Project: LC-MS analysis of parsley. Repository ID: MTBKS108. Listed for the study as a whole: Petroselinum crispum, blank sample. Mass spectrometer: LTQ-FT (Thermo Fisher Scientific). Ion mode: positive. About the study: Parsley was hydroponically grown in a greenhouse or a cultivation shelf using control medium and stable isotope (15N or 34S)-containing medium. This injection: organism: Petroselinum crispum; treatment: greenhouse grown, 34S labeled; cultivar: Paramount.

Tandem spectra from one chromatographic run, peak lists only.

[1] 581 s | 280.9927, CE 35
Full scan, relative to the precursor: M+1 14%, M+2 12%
strong (>30%): 235.0779 236.9418 239.8218 253.0366 263.1129 265.0247
medium (5-30%): 87.0711 164.9678 170.9543 182.7885 194.1063 195.1405 204.9761 209.1361 210.9574 224.0422 225.8396 236.1766 251.1033 260.1446 270.7108
weak (<5%): 233.9401

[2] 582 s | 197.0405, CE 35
strong (>30%): 152.9373
medium (5-30%): 132.9902 138.9831 140.0269 151.0818 155.0379 155.9363 159.9503 166.9684 168.9351 179.0474
weak (<5%): 89.0514 99.0844 125.0755 142.0893 153.8562 171.1480 181.1922

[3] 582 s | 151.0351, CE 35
strong (>30%): 109.9040
weak (<5%): 127.8568

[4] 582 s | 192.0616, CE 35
strong (>30%): 149.8372 171.1595 174.0028 179.7983 183.1930
medium (5-30%): 69.9919 72.0497 108.0388 121.9034 148.1762 151.0639 156.0709 163.9259 168.1230 169.0016 173.0389

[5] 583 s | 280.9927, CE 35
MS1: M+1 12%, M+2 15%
strong (>30%): 165.1516 234.9967 240.0330 252.8708 263.2256 265.0746 270.8723
medium (5-30%): 139.0611 153.0258 166.0893 182.1291 196.9478 209.0245 225.9920 233.1258 234.2626 235.9552 237.0953 239.0079 248.7425 269.7715 272.0901

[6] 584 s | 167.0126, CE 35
strong (>30%): 125.9286

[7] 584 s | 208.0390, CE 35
strong (>30%): 167.0308 187.0085
medium (5-30%): 131.1154 134.0332 137.8408 147.1581 150.9743 161.1306 163.9681 179.9059 184.8835 189.1791 189.9836
weak (<5%): 90.0563 123.8343 140.0004 143.8998 162.1413 164.9993 182.2226 191.0190

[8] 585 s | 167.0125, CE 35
strong (>30%): 125.7896

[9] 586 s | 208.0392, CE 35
strong (>30%): 166.9534
medium (5-30%): 138.0632 150.9245 151.9748 162.0419 179.8274 184.8767 189.0239 190.1739 195.2053 196.0185 205.1782
weak (<5%): 108.9006 113.1360 123.1217 125.0433 132.0514 133.1565 134.1599 146.0538 146.9037 163.9433

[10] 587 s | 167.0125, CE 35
strong (>30%): 104.9984 127.9238 137.0115 138.8824 140.0228 148.9423

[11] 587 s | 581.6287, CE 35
strong (>30%): 198.9970 466.9462 467.8896
medium (5-30%): 199.8843 428.0613 458.9591 465.0806 474.8947 484.4178 535.0950
weak (<5%): 216.9495 426.8866 443.0916 450.7264 463.9833 481.3828 483.2844 553.0592 553.8365 558.3709 572.9022 573.8813

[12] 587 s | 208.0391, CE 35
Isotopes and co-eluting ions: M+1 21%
strong (>30%): 166.8590 187.0505
medium (5-30%): 131.0314 151.9792 161.9493 164.0175 168.1894 179.9710 185.0008 190.1776 196.0330
weak (<5%): 100.9480 105.0442 113.0513 117.0535 123.1438 133.8299 136.1507 159.9053 173.2225 178.0181 189.0164
